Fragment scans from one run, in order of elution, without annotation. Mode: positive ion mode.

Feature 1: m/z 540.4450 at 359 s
strong (>30%): 89.0301 133.0615 177.0912 327.1903
medium (5-30%): 134.0647 221.1201 283.1622 328.1930
weak (<5%): 85.0716 90.0337 151.0744 178.0960 239.1361 256.2495 279.1436 282.2639 283.2478 311.2836

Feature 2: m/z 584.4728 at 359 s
strong (>30%): 89.0294 133.0612 177.0915 371.2178
medium (5-30%): 178.1000 265.1594 283.1594 304.2461 327.1882 345.2225 365.0955 527.1555 584.4695
weak (<5%): 87.0161 134.0651 149.9940 163.0516 184.9643 195.1020 243.0047 319.1957 372.2274 465.2540 528.1539

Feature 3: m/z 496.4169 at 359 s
strong (>30%): 89.0303 133.0619 283.1615
medium (5-30%): 134.0644 177.0917 195.1041 239.1347
weak (<5%): 85.0732 90.0331 101.0325 178.0988 203.0339 221.1253 284.1673 308.1012

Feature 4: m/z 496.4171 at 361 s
strong (>30%): 89.0298 133.0614 177.0919 283.1620
medium (5-30%): 121.0385 195.1044 203.0328 239.1301 284.1728 494.3098
weak (<5%): 90.0334 105.0405 134.0659 151.0719 285.1683 345.2242

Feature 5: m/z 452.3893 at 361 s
strong (>30%): 89.0302 133.0612 239.1327
medium (5-30%): 134.0629 151.0738 177.0915 195.1035 240.1376
weak (<5%): 107.0410 109.0768 261.1156 449.2944

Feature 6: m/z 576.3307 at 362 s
strong (>30%): 119.0596
medium (5-30%): 120.0627 133.0412 135.0567 263.1145
weak (<5%): 107.0572 111.0172 117.0627 129.0280 134.0465 157.0791 175.1117 261.0970 264.1196 531.2681 532.2752

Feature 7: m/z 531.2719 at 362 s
strong (>30%): 119.0601
medium (5-30%): 120.0626 133.0405 263.1124
weak (<5%): 129.0294 135.0554 159.0976 237.1480 264.1134 528.1694 529.1622

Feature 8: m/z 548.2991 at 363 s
strong (>30%): 119.0594
medium (5-30%): 111.0176 120.0634 133.0403 135.0558 263.1130 545.4021 546.4055
weak (<5%): 129.0306 157.0809 173.0759 264.1206 397.1935 419.1774

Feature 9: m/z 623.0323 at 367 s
strong (>30%): 477.9846 540.0042 558.0162 623.0312
medium (5-30%): 331.9451 351.9515 393.9624 413.9702 415.9675 455.9847 475.9879 478.9840 541.0076
weak (<5%): 267.9271 269.9230 274.9189 289.9281 373.9573 457.9774 559.0186

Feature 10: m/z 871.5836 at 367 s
strong (>30%): 163.0392 184.0531 529.4590 530.4656
medium (5-30%): 91.0101 137.1098 145.0280 145.0641 163.1273 164.0470 165.1425 175.0818 177.1429 191.1606 205.1752 217.1764 231.1909 283.2296 301.2368 302.2419 323.2488 324.2478 338.2673 511.4501 512.4492 527.1575 531.4631 547.4719
weak (<5%): 113.0324 127.0136 149.1077 159.0822 245.2118 255.1818 337.2684 405.3324

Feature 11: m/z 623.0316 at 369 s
strong (>30%): 540.0043 623.0319
medium (5-30%): 291.9287 331.9425 393.9646 395.9627 413.9725 415.9688 455.9825 475.9916 477.9834 541.0029 558.0126
weak (<5%): 117.0635 125.9661 289.9273 309.9406 329.9482 351.9444 353.9482 457.9787

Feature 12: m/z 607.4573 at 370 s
strong (>30%): 117.0651 175.1122 233.1591
medium (5-30%): 59.0159 99.0518 108.0587 115.0488 118.0673 137.0820 157.1001 176.1181 204.1382 244.1465 291.2029 292.2056 331.1987 407.2876 437.2140 447.2915 505.3224 604.9028 605.4061
weak (<5%): 80.9992 89.0288 101.0305 231.1464 349.2437 604.4008

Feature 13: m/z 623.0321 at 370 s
strong (>30%): 477.9840 540.0031 623.0323
medium (5-30%): 331.9442 351.9504 393.9636 413.9727 415.9666 455.9839 457.9734 475.9898 478.9756 541.0095 558.0153
weak (<5%): 125.9668 395.9577 602.0197

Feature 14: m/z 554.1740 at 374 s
strong (>30%): 223.0474 225.0271 284.9970 299.0497 301.1995 355.0605 356.0609
medium (5-30%): 73.0152 149.0213 207.0152 224.0473 226.0275 227.0202 266.9855 281.0375 282.0393 285.9973 286.9930 297.0705 300.0511 301.0488 302.2017 357.0596 358.0605 359.0167 371.0914
weak (<5%): 91.0275 167.0335 208.0131 267.9869 268.9835 283.0345 303.0097 360.0184 372.0912 373.0854

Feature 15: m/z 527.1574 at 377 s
strong (>30%): 527.1568
medium (5-30%): 213.9932 347.0849 365.0972 509.1510 525.2473
weak (<5%): 162.0352 181.0655 305.1397

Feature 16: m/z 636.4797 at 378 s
strong (>30%): 117.0643 175.1133 233.1595
medium (5-30%): 59.0156 80.9993 99.0512 115.0489 118.0655 123.0200 133.0607 157.0816 176.9999 215.1429 231.1454 234.1615 273.1873 291.2056 292.2044 313.1854 349.2526 365.0943 371.2329 389.2469 407.2909 465.3410 621.4235 633.9194 634.4657
weak (<5%): 108.0590 132.0765 267.0449 309.2158 367.2511 406.3205 564.3714 633.4379

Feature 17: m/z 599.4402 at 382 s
strong (>30%): 101.0320 117.0646
medium (5-30%): 81.0014 108.0603 115.0477 159.0814 175.1124 176.0439 207.1123 217.1217 233.1632 365.0984 528.1583
weak (<5%): 134.9787 181.0611 291.2021 366.1075 597.2950

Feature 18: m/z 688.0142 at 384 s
strong (>30%): 117.0652 163.0378 175.1131 186.1039 233.1568
medium (5-30%): 101.0674 108.0597 118.0679 127.0163 145.0272 157.0971 159.1200 161.0963 173.0976 176.1164 231.1508 234.1661 291.2046 325.1035 326.1073 349.2503 365.0949 380.2020 407.2920 425.3021 433.2780 447.2848 465.3430 527.1506 607.4103 685.4261

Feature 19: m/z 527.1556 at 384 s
strong (>30%): 527.1558
medium (5-30%): 347.0856 365.0958
weak (<5%): 147.0917 184.9601 283.2454 525.2580

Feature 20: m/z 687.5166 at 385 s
strong (>30%): 117.0643 145.0265 163.0390 175.1107 233.1559 325.1038
medium (5-30%): 80.9999 94.0419 115.0481 116.0532 127.0125 133.0612 137.0828 159.0970 161.0951 164.0427 177.0916 186.1029 234.1613 251.1718 289.0817 349.2444 365.0987 465.3322 527.1608 684.3674

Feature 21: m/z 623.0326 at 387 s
strong (>30%): 477.9863 540.0027 623.0323
medium (5-30%): 289.9281 331.9441 351.9532 353.9485 393.9634 413.9707 415.9652 455.9827 457.9785 475.9905 541.0065 558.0140
weak (<5%): 274.9210

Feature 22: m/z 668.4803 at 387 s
strong (>30%): 117.0645 175.1123 233.1590 622.0281
medium (5-30%): 87.0165 99.0527 108.0579 115.0498 118.0673 137.0824 145.0261 157.0781 157.0993 163.0386 166.1079 234.1609 255.1419 291.2045 325.1000 349.2533 407.2920 425.3198 447.2876 527.1580 563.3788 623.0325
weak (<5%): 173.0960 186.1071 231.1439 365.0961 367.2567 390.2500 505.3311 523.3831 561.3689 666.4524

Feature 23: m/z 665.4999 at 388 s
strong (>30%): 117.0653 175.1132 233.1588 622.0267
medium (5-30%): 80.9999 84.9994 87.0149 99.0521 108.0580 115.0485 118.0673 137.0831 145.0267 155.0826 157.0990 158.1044 163.0398 203.0369 204.1345 231.1418 234.1611 291.2040 309.2165 331.1967 349.2480 365.0922 367.2652 389.2464 407.2914 425.3013 429.2679 465.3343 505.3419 527.1547 563.3755 663.4595

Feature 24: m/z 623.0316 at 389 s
strong (>30%): 477.9846 540.0039 623.0314
medium (5-30%): 117.0660 289.9330 331.9451 333.9381 351.9492 393.9615 413.9707 415.9650 455.9794 475.9879 541.0116 558.0180
weak (<5%): 125.9661 133.0619 175.1123 291.9251 353.9478 411.9753 559.0231

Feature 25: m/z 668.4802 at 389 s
strong (>30%): 115.0495 117.0649 175.1120 233.1580 622.0286
medium (5-30%): 80.9994 87.0147 99.0522 101.0689 108.0585 118.0696 137.0837 145.0267 157.0838 157.0995 162.0307 163.0385 173.0970 186.1035 214.1202 234.1599 273.1743 289.1869 291.2035 309.2148 325.0981 331.2030 349.2550 365.0945 367.2578 387.2308 389.2420 445.2717 527.1597 563.3749 623.0269

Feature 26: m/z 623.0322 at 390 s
strong (>30%): 540.0046 623.0322
medium (5-30%): 289.9315 331.9421 351.9502 393.9624 413.9676 415.9646 455.9824 475.9870 477.9866 541.0063 558.0138
weak (<5%): 115.0503 329.9450 353.9453 395.9561 457.9791

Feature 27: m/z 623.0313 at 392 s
strong (>30%): 540.0049 623.0291
medium (5-30%): 289.9296 331.9449 351.9530 393.9638 413.9769 415.9670 455.9796 457.9763 475.9900 477.9843 478.9880 541.0007 558.0151
weak (<5%): 101.0307 287.9287 291.9252 349.9526 395.9588

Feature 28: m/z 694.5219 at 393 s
strong (>30%): 117.0646 175.1121 233.1588
medium (5-30%): 80.9990 99.0520 101.0665 115.0482 118.0687 137.0812 157.1003 158.1042 176.1152 186.1024 192.0058 204.1357 234.1646 251.1741 255.1023 291.2029 309.2225 349.2490 365.0902 367.2555 407.2917 465.3389 483.3496 505.3295 527.1550 555.3202 599.4992 621.4250 622.0269 691.2154 691.4587 691.9799 692.4836

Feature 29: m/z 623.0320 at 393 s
strong (>30%): 477.9836 540.0038 623.0327
medium (5-30%): 225.0269 289.9321 331.9438 351.9531 355.0576 393.9614 413.9731 415.9657 455.9820 457.9791 475.9915 541.0070 558.0157
weak (<5%): 299.0502

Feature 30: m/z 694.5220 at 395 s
strong (>30%): 117.0648 175.1117 233.1582
medium (5-30%): 87.0143 89.0302 99.0514 101.0685 108.0590 115.0499 137.0830 157.1001 166.1068 186.1048 204.1361 231.1433 234.1626 255.1430 291.2063 349.2466 365.0952 367.2624 389.2409 407.2911 425.3076 447.2888 465.3372 527.1561 576.5018 599.5020
weak (<5%): 83.0570 147.0909 176.1199 331.1981 563.3804 691.4648 692.4272

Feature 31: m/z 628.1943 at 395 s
strong (>30%): 223.0467 299.0487 355.0602
medium (5-30%): 73.0154 149.0229 207.0140 224.0480 225.0273 266.9861 281.0387 284.9981 285.9988 297.0717 300.0519 341.0069 356.0619 357.0594 359.0191 360.0261 361.0192 371.0929 372.0909 429.0789
weak (<5%): 150.0245 167.0341 226.0278 227.0245 268.9817 282.0383 286.9993 301.0467 343.0023 358.0568 373.0784 430.0846 431.0818

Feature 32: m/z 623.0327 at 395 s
strong (>30%): 355.0606 540.0042 623.0333
medium (5-30%): 223.0464 225.0250 247.9196 266.9849 281.0401 284.9976 299.0531 329.9497 331.9460 351.9528 359.0214 371.0929 393.9625 413.9706 415.9647 455.9816 457.9811 475.9915 477.9864 541.0051 558.0139
weak (<5%): 117.0645 289.9323 373.0694 411.9749

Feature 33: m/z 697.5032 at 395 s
strong (>30%): 115.0491 117.0651 175.1125 233.1582
medium (5-30%): 87.0151 99.0525 101.0693 108.0585 116.0516 118.0683 137.0837 157.0997 166.1060 176.1163 186.1029 215.1461 231.1401 291.2059 349.2495 389.2502 407.2946 505.3359 527.1578 563.3743 621.4174
weak (<5%): 140.0454 195.1295 197.0977 234.1610 313.1847 365.0958 390.2514 447.2860 465.3362 679.4650 695.4668

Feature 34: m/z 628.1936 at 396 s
strong (>30%): 223.0468 284.9966 299.0492 355.0605 356.0625
medium (5-30%): 73.0148 149.0231 167.0343 224.0452 225.0264 266.9870 281.0392 285.9983 297.0699 300.0526 301.0495 341.0077 342.0073 357.0572 359.0176 360.0242 361.0124 371.0934 372.0923 429.0839 445.1167
weak (<5%): 91.0309 207.0165 226.0237 268.9807 298.0748 343.0042 358.0661 373.0856 374.0905 430.0873

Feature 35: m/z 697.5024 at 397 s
strong (>30%): 115.0491 117.0646 175.1127 233.1588
medium (5-30%): 81.0024 87.0138 99.0526 101.0696 108.0599 118.0685 132.0771 133.0612 137.0821 157.0997 166.1066 173.0938 176.1161 185.0925 186.1044 203.0373 234.1576 255.1404 262.1790 291.2052 331.1982 349.2482 365.0984 389.2437 407.2857 447.2893 505.3210 527.1569 563.3759 599.5024 679.4593 680.4572

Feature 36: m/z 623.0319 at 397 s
strong (>30%): 540.0049 558.0132 623.0322
medium (5-30%): 351.9526 355.0620 393.9626 413.9703 415.9601 416.9635 455.9817 475.9882 477.9834 541.0098
weak (<5%): 117.0654 177.0906 281.0361 285.0010 289.9330 291.9233 331.9401 391.9727 493.9976 496.0093 559.0206

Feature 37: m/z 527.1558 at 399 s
strong (>30%): 527.1547
medium (5-30%): 347.0836 365.0966
weak (<5%): 95.0582 132.0759 134.9774 145.0267 173.9921 178.1154 184.9593 203.0348 283.2480 417.2054 509.1498 525.2730

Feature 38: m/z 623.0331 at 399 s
strong (>30%): 477.9866 540.0029 623.0318
medium (5-30%): 117.0635 287.9377 309.9370 331.9469 351.9490 365.0938 373.9583 393.9642 413.9700 415.9686 455.9824 457.9823 475.9883 478.9763 541.0038 558.0135
weak (<5%): 204.9554 290.9142 371.9611 559.0205

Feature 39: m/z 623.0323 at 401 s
strong (>30%): 540.0024 623.0314
medium (5-30%): 287.9330 331.9434 393.9600 413.9682 415.9650 455.9825 457.9784 475.9930 477.9841 541.0051 542.0151 558.0136
weak (<5%): 164.9919 269.9277 274.9196 351.9472 353.9559 354.9299 365.0949 559.0204

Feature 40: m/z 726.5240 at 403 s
strong (>30%): 117.0649 175.1139 233.1581
medium (5-30%): 81.0007 99.0527 108.0618 115.0500 118.0670 137.0829 157.0814 157.0992 166.1093 173.0983 176.1167 186.1055 195.1317 215.1255 234.1611 244.1540 273.1985 289.1914 291.2041 292.2090 309.2136 331.2014 349.2488 371.2289 389.2417 407.2941 465.3421 483.3431 505.3345 527.1508 540.4152 679.4641 685.4323

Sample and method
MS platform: impact HD
Extract: 50% methanol in water
Medium: ISP2 agar
Run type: medium control
Method: C18 reversed phase, positive ESI, Q-TOF (impact HD)
Data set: Amycolatopsis sp AA4 - small dataset
Tags: Amycolatopsis, Actinobacteria
